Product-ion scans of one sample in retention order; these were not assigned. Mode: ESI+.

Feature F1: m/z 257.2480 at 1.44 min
257.2478:16 255.2319:16 247.9936:18 239.1484:100 223.0470:31 199.0882:15 197.0018:13 196.1424:26 179.1095:14 177.1096:13 164.9827:15 115.9560:16 110.9767:19 93.8565:15

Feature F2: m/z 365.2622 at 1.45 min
365.2647:100 346.1859:14 334.0859:19 308.1715:19 266.0034:15 255.8107:20 232.1585:27 171.1015:15 160.1317:51 151.0112:18 143.1262:14 131.0739:29 124.1158:15 120.0808:16

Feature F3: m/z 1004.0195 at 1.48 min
1002.1802:18 944.9686:16 944.1215:19 943.9929:100 885.8809:24 848.6905:14 796.0782:22 779.2778:30 736.9203:18 676.9875:18 657.6479:27 638.0054:20 595.5126:14 565.0685:16

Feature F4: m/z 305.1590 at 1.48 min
305.1549:100 289.0429:27 288.2518:33 251.2380:37 248.1719:25 248.1280:30 246.1039:30 244.0477:36 229.0216:34 179.0692:33 153.0245:43 145.1018:34 120.0654:30 107.0722:26

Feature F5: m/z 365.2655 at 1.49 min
365.2626:100 306.7790:10 285.1349:11 278.9885:11 277.1202:11 274.0148:9 269.9713:11 233.1541:11 232.1587:31 220.8764:11 220.0490:12 172.0921:10 160.1322:10 131.0687:21

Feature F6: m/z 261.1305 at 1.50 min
261.1309:100 229.1210:13 227.0892:11 223.1597:24 223.0348:12 202.9251:15 192.0057:11 166.8486:14 165.0566:15 161.1325:14 155.1093:14 120.0829:16 120.0240:17 98.9737:15

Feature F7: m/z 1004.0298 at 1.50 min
945.0117:32 944.0186:87 943.9713:100 938.8214:19 907.8427:19 888.6493:20 858.7559:24 829.9587:19 752.6978:22 749.6542:24 723.8885:30 383.1049:31 304.8788:30 185.9788:17

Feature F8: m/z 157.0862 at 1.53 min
157.0875:42 142.0947:47 141.0904:41 139.9771:21 139.9606:30 127.0933:42 114.0543:39 112.0715:31 112.0274:100 110.0695:69 98.0336:52 82.9273:5

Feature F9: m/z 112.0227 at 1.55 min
112.0253:100 111.0562:51

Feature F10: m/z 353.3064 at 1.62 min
353.3083:100 351.2861:62 351.2369:33 333.0611:54 316.6629:25 309.1542:38 295.2203:36 293.2097:45 291.0600:39 259.0229:17 235.0880:35 218.1669:41 161.1353:43 160.1364:56

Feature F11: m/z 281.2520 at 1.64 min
279.0989:100 263.1483:73 247.7834:56 247.2480:62 242.9733:62 237.0307:82 233.9905:61 225.2247:58 223.0943:70 221.0273:62 207.0996:80 201.0472:76 189.0172:95 107.0578:55

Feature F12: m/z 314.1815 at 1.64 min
298.1542:84 295.2200:93 281.1467:100 239.0496:91 226.0139:75 223.0445:82 222.8417:87 220.8971:84 205.1995:75 190.0227:100 175.0259:82 154.9781:98 149.0600:80 105.0310:93

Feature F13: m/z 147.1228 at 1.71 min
130.0494:32 130.0063:26 129.1155:100 125.1067:35 122.0889:42 120.1091:74 118.0677:29 115.9666:37 113.0111:35

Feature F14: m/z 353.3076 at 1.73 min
351.2871:75 351.1883:64 342.2689:76 337.0169:69 327.0449:100 314.0406:87 294.2328:60 294.0690:82 223.1123:60 218.1723:78 181.8149:71 163.8496:89 161.1377:69 160.1288:65

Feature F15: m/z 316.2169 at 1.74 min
295.0458:8 291.0973:67 263.8107:10 259.1061:67 227.0594:72 224.1182:100 223.1011:62 216.1199:55 200.0046:60 188.0582:88 115.0789:73 105.0270:32

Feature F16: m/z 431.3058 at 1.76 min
431.3048:100 429.2303:29 373.1252:39 367.0761:27 359.0260:28 338.0040:36 312.2058:38 282.0017:33 249.1167:35 188.9079:23 174.9364:40 144.0753:34

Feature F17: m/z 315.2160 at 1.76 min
313.1700:77 296.2948:75 271.0713:92 268.0131:79 262.1486:85 241.2363:87 223.0885:90 223.0587:63 221.0286:100 219.2263:69 199.1836:92 175.0312:83 150.0652:81 149.0576:87

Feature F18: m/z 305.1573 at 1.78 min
305.1551:100 303.1164:31 303.0436:31 301.1032:21 292.1950:14 283.0388:32 263.9885:25 261.1443:17 233.2303:22 217.2331:26 139.0370:25 111.0437:36

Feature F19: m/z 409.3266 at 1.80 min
409.3234:100 407.0942:28 405.4736:32 392.8935:21 388.9587:27 309.9280:17 273.1330:29 271.0682:23 261.0704:20 249.9845:27 200.1708:21 160.1339:21 148.0632:23 140.0126:27

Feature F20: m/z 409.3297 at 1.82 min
407.1181:55 391.3328:75 386.2551:50 384.6844:66 323.1946:63 319.0613:57 309.2066:71 276.2531:59 276.2168:79 218.1698:100 160.1310:88 152.9976:54 147.0430:57 145.1427:71

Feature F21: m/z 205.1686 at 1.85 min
205.1660:100 188.0678:30 186.1037:34 171.1484:36 169.0787:30 167.1404:55 159.0452:34 158.0479:31 129.1159:89 124.1080:28 120.1091:30 112.0294:43 111.1066:36 98.9837:28

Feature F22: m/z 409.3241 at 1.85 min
409.3258:100 406.9693:23 349.4152:23 349.0098:18 347.0977:22 339.9788:21 276.2216:20 253.0046:19 218.1991:19 218.1712:24 218.0051:25 213.0802:28 175.1286:19 113.0808:26

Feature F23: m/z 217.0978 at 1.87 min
215.2080:62 215.0679:38 199.9651:48 183.1024:65 155.0698:42 145.0806:87 144.0813:100 143.0690:42 129.0504:48 119.0862:53 116.0609:47 109.1019:53 99.0450:46 78.0254:44

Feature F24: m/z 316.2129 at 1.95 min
316.2091:100 257.9284:21 255.1266:16 243.0353:17 243.0043:21 223.0913:32 209.0801:22 206.9421:24 201.0048:16 197.0155:17 149.0624:19 116.1037:20 102.0904:17 99.0450:19

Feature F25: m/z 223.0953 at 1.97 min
223.0924:100 221.0777:32 208.1722:13 207.1799:21 207.0826:33 202.0814:25 197.1218:30 182.9679:22 177.0035:27 174.2055:21 171.1224:22 168.9659:24 161.0316:32 118.9950:8

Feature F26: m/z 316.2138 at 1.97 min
316.2128:100 255.1332:22 227.0084:42 223.0882:26 217.1217:27 213.1722:21 199.1724:28 182.0591:26 169.9607:25 163.0659:34 141.0813:23 134.1228:23 123.1135:34 105.0352:24

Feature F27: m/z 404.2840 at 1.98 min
402.2419:44 389.3614:100 346.9719:63 344.1123:49 343.1191:57 313.3532:52 313.3074:49 303.0851:55 271.1645:89 247.1011:55 227.1267:45 205.0856:49 171.1354:43 160.1313:82

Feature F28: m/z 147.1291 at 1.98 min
141.1357:24 138.1210:35 133.0693:16 131.0021:35 130.0063:27 129.1131:100 128.9578:19 120.1106:79 116.0524:27 111.1024:30 110.0999:27 104.0057:29 103.9549:23 102.0885:29

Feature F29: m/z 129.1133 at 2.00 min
89.5215:35 86.5156:100

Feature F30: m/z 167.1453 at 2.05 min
161.0543:41 151.0370:43 149.1183:50 141.0590:100 138.1139:35 131.1023:25 128.9284:29 125.9494:40 125.0554:33 115.0405:49 104.0178:41 98.9540:39

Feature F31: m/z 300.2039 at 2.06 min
285.1653:36 284.1804:69 283.1760:69 281.1468:42 253.0964:36 225.1501:41 214.9920:36 209.0603:38 202.1039:37 179.1146:37 165.0669:39 137.0577:100 133.0826:49 127.0731:36

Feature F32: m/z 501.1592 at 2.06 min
489.2369:90 442.2240:69 375.8980:73 337.4187:100 289.0161:79 285.1115:66 257.0088:89 250.3116:71 235.0328:63 212.1042:79 177.0564:71 168.9580:68 137.0634:84 120.0960:77

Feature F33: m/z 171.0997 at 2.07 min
171.0961:100 169.0525:39 153.0911:42 142.9810:15 141.0556:39 132.0016:40 125.0532:33 118.0720:35 112.9222:34 112.0287:36 112.0147:31 107.0846:29

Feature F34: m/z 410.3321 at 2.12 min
410.3260:96 392.3647:33 388.7032:43 285.1182:42 276.2183:100 257.0981:45 213.8758:34 185.0762:31 160.1321:62 157.9803:38 147.9468:34 142.1233:64 137.0611:37 118.0871:38

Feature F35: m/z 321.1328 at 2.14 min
321.1325:100 319.1357:26 285.2828:30 262.0969:30 233.9996:33 229.0218:28 212.0201:27 206.1213:29 201.1149:28 195.0900:27 167.0878:34 136.0796:37 134.9999:24 107.0681:28

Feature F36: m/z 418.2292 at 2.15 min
418.2289:100 416.2114:54 409.7159:55 401.2416:52 383.2608:50 367.1522:63 365.7084:58 356.7068:57 348.8573:58 316.1811:49 307.1835:50 197.0965:55 133.0876:57 123.9606:56

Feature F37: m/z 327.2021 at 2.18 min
327.2054:53 325.2691:34 285.2741:80 267.1568:40 262.0549:31 239.0804:34 228.9764:33 221.1338:32 189.0391:30 179.0317:34 177.1093:74 133.0847:100 130.9974:34 109.0645:34

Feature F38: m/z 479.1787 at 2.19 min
446.0362:48 425.2523:64 402.2336:52 388.1736:52 387.2449:100 377.8760:57 377.1065:59 282.1005:60 263.1062:56 251.0880:59 209.0827:80 190.0858:53 182.0617:49 166.9694:58

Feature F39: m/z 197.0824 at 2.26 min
197.0789:82 195.1068:47 195.0818:54 181.0838:100 166.9824:48 158.0079:51 155.0673:48 154.9831:55 140.9135:52 140.0431:54 136.0773:61 133.0876:51 126.0544:48 109.0811:53

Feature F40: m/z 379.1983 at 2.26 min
379.1972:100 377.1763:18 370.6805:28 350.1224:19 349.0099:18 319.2283:17 318.2228:16 298.1921:17 295.1483:16 250.0882:36 241.1404:17 217.1480:18 204.0779:17 181.0455:20

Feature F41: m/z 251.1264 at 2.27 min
251.1242:100 232.0737:12 215.1438:19 211.0997:28 207.0567:25 203.0727:27 177.0247:32 176.0622:21 170.0074:23 134.9931:24 121.0707:21 112.0294:22

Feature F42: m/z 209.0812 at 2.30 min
207.0994:71 207.0195:78 191.9645:71 190.0255:100 165.1283:75 164.9851:70 161.0569:67 150.9368:70 135.0833:89 129.0912:71 124.0538:67 108.0485:89 95.0866:84 91.0266:78

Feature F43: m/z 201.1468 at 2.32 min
199.1781:64 187.0988:73 186.0550:67 182.9787:67 181.0831:51 180.9733:48 155.0689:100 152.9730:58 149.0553:75 140.0549:47 132.0771:53 125.0244:49 114.9680:51 109.0791:66

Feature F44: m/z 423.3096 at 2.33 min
423.3117:100 416.9749:49 291.0769:44 271.0845:42 270.0992:44 246.9511:36 232.1497:39 218.1728:37 183.0595:37 177.0883:36 160.1339:39 142.1162:36 133.0992:37 131.0727:48

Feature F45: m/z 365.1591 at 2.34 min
365.1559:100 363.1480:18 353.3210:24 328.1578:22 305.0875:21 290.0862:22 288.2318:22 262.9934:19 230.0710:19 215.1351:37 194.8484:20 181.0669:26 153.0271:24 140.0855:19

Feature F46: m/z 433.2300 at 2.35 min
387.1786:25 382.7040:27 373.1367:23 302.1320:100 284.1250:56 283.9803:22 274.1434:39 231.1705:21 225.0038:23 223.1004:27 203.0653:23 183.0836:23 156.0826:24 106.0431:31

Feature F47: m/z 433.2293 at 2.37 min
422.9494:52 415.2129:54 390.0583:46 359.1845:44 303.1371:48 302.1320:67 285.1284:38 284.1258:100 251.1847:43 245.0906:38 151.0469:38 139.0886:41 130.0512:39 126.9678:38

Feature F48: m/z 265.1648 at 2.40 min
265.1686:85 263.1421:91 255.1302:76 230.1376:79 221.0273:72 219.0232:67 218.0994:72 206.0958:66 203.0587:60 198.0786:100 190.2123:71 182.2311:79 157.0638:53 131.0842:66

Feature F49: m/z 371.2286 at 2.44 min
371.2234:100 369.1342:18 368.6832:21 361.7307:18 355.1189:22 327.1917:18 327.0629:22 325.1904:17 269.9323:22 239.1461:29 222.8092:22 178.1161:17 177.1099:17 133.0849:53

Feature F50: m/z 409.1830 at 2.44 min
409.1845:100 406.7705:12 390.1201:11 389.1980:11 378.1394:15 314.3016:10 232.9021:15 224.1003:16 223.0878:11 200.0919:13 164.1095:11 147.9566:13 121.0839:14 120.0895:14

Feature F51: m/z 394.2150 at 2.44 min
394.2162:100 392.2349:24 379.2160:18 377.0489:18 353.0593:17 341.0366:18 331.9940:20 320.0788:22 310.3625:19 289.1414:17 240.0632:22 216.0614:21 183.1537:20 130.9952:22

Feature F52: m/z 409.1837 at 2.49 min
409.1832:100 407.2275:21 392.2230:12 391.0926:10 349.0599:12 336.2282:11 302.7388:11 238.0232:12 225.0636:11 155.1095:15 148.0486:11 139.0393:11 129.8293:10 117.9574:12

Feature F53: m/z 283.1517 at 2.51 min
283.1514:100 281.1399:28 267.1895:17 265.1787:20 265.1408:43 259.0740:27 239.0788:24 225.1203:21 220.0315:17 193.0497:23 177.1174:33 143.0929:21 131.0043:19 102.0262:18

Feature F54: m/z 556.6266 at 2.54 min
556.6328:100 553.6273:61 486.7576:51 476.3248:48 473.7137:52 437.7409:50 433.0820:55 411.2160:48 355.6929:57 286.1105:54 273.0865:48 237.1244:53 215.1205:50 159.1130:50

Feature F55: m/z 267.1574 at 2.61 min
267.1571:100 265.1550:24 265.1050:28 265.0759:17 250.0944:20 250.0692:26 249.1166:22 231.1408:25 207.0739:18 170.0307:27 167.0389:25 154.0578:27 135.1156:20 113.9587:18

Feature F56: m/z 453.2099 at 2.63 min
453.2044:100 451.2263:34 449.0171:13 380.7016:21 334.1950:13 291.1107:15 279.1183:19 248.0968:13 205.7615:12 195.1012:16 189.0829:16 185.1277:15 103.0519:13 99.0074:16

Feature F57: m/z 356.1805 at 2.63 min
354.3103:75 341.2176:100 340.7168:87 316.9213:82 313.0960:78 310.1030:72 295.0731:70 283.0755:73 267.0561:93 228.1281:85 183.1159:72 177.1014:80 129.1070:82 127.0978:68

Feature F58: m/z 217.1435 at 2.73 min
217.1446:67 201.1093:67 189.1568:66 188.0854:78 175.0786:80 160.0566:72 157.0612:66 141.0647:52 135.0717:59 131.0498:80 129.0663:78 118.9516:100 100.9875:69 97.1018:67

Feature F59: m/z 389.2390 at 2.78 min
389.2387:27 387.2217:26 344.2045:22 320.0965:25 292.1745:23 261.0927:23 230.1167:100 227.0443:27 202.1210:21 193.0856:20 166.0912:24 164.1146:21 117.0772:23 83.9088:21

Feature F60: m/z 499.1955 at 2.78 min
499.1976:100 497.1945:36 443.2542:41 376.9754:34 327.1996:49 315.0853:44 298.0582:37 243.0634:37 177.1110:49 171.0391:32 153.0542:34 153.0281:40 151.0425:42 133.0860:99

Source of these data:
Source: Homo sapiens
Instrument: maXis
Study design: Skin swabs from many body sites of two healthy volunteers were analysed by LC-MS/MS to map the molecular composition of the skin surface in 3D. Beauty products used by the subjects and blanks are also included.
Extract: ethanol-water (1:1)
Method: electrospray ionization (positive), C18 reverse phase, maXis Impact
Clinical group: healthy
Material: skin swab
Study: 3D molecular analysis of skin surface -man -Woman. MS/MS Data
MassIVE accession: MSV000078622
